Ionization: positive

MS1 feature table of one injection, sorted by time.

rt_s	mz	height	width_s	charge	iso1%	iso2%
248	727.649	4.4e3	2	-	-	-
248	728.240	4.4e3	2	-	-	-
248	726.857	3.9e3	2	-	-	-
248	735.663	3.2e3	2	-	-	-
248	737.245	3.1e3	2	-	-	-
249	615.559	1.3e4	2	3	69	-
249	622.895	1.2e4	2	3	75	-
249	616.383	1.2e4	2	3	76	-
249	735.062	1.0e4	2	-	-	-
249	616.217	9.9e3	2	3	126	-
249	736.053	8.0e3	2	1	49	-
249	623.554	7.5e3	2	3	131	-
249	988.526	7.5e3	1	-	-	-
249	622.727	6.8e3	2	3	179	-
249	925.323	6.1e3	2	2	74	-
249	914.567	6.1e3	2	-	-	-
249	745.060	6.0e3	2	-	-	-
249	925.573	5.3e3	2	-	-	-
249	744.269	5.1e3	3	-	-	-
249	933.772	5.0e3	3	-	-	-
249	734.858	5.0e3	2	-	-	-
249	745.258	4.7e3	2	-	-	-
249	620.055	4.5e3	2	-	-	-
249	736.453	4.4e3	2	1	59	-
249	915.555	4.2e3	3	-	-	-
249	613.710	4.0e3	2	-	-	-
249	620.712	3.6e3	1	2	72	-
249	745.849	3.4e3	2	-	-	-
249	990.995	3.3e3	2	-	-	-
249	744.468	3.0e3	2	-	-	-
249	619.212	2.8e3	1	-	-	-
249	623.722	1.3e4	2	3	61	-
249	630.234	1.1e4	2	3	68	-
249	735.259	9.0e3	2	-	-	-
249	744.069	8.8e3	2	-	-	-
249	743.865	8.1e3	3	-	-	-
249	752.668	7.7e3	2	1	65	29
249	752.873	6.4e3	3	-	-	-
249	744.860	6.4e3	2	-	-	-
249	630.893	6.3e3	2	3	158	-
249	744.662	5.0e3	2	-	-	-
249	937.815	4.7e3	2	-	-	-
249	753.071	4.5e3	2	-	-	-
249	631.885	4.4e3	2	3	86	-
249	915.805	4.2e3	2	2	58	-
249	620.222	4.1e3	2	1	63	-
249	926.559	3.7e3	1	-	-	-
249	752.465	3.7e3	2	-	-	-
249	753.465	3.5e3	2	-	-	-
249	762.869	3.1e3	2	-	-	-
249	628.220	3.0e3	2	-	-	-
249	639.393	2.9e3	2	-	-	-
249	637.739	9.3e3	2	-	-	-
249	631.059	9.2e3	3	3	65	-
249	637.573	8.3e3	3	3	76	-
249	638.395	7.6e3	3	3	74	-
249	988.885	6.2e3	3	-	-	-
249	638.228	6.2e3	2	3	128	-
249	761.476	5.4e3	2	-	-	-
249	630.067	5.1e3	2	3	182	-
249	762.467	5.0e3	2	-	-	-
249	638.073	4.8e3	2	-	-	-
249	936.332	4.8e3	3	-	-	-
249	753.861	4.5e3	2	-	-	-
249	948.827	4.0e3	3	-	-	-
249	634.727	3.3e3	2	-	-	-
249	549.917	3.3e3	2	-	-	-
249	762.266	3.3e3	1	-	-	-
249	761.277	3.1e3	3	-	-	-
249	938.067	3.1e3	2	-	-	-
249	634.898	3.0e3	2	-	-	-
249	925.069	2.9e3	2	-	-	-
249	549.629	2.8e3	1	-	-	-
250	645.732	8.4e3	2	-	-	-
250	644.909	6.6e3	2	3	103	-
250	761.677	6.0e3	2	-	-	-
250	936.574	5.1e3	3	-	-	-
250	639.225	4.9e3	2	-	-	-
250	770.482	4.9e3	2	-	-	-
250	645.569	4.9e3	2	3	140	-
250	646.067	4.5e3	2	2	75	-
250	762.668	4.2e3	2	-	-	-
250	958.592	4.1e3	2	-	-	-
250	771.473	4.1e3	3	-	-	-
250	549.775	3.9e3	1	-	-	-
250	761.880	3.9e3	2	-	-	-
250	947.334	3.8e3	2	2	80	-
250	770.683	3.7e3	2	-	-	-
250	958.341	3.7e3	2	-	-	-
250	637.400	3.6e3	2	-	-	-
250	556.206	3.6e3	2	-	-	-
250	556.062	3.5e3	1	-	-	-
250	948.570	3.3e3	3	-	-	-
250	642.233	3.0e3	2	-	-	-
250	779.084	4.7e3	2	-	-	-
250	779.288	4.4e3	2	-	-	-
250	771.272	4.2e3	2	-	-	-
250	770.284	4.0e3	2	-	-	-
250	644.741	4.0e3	2	3	180	-
250	562.353	3.3e3	2	-	-	-
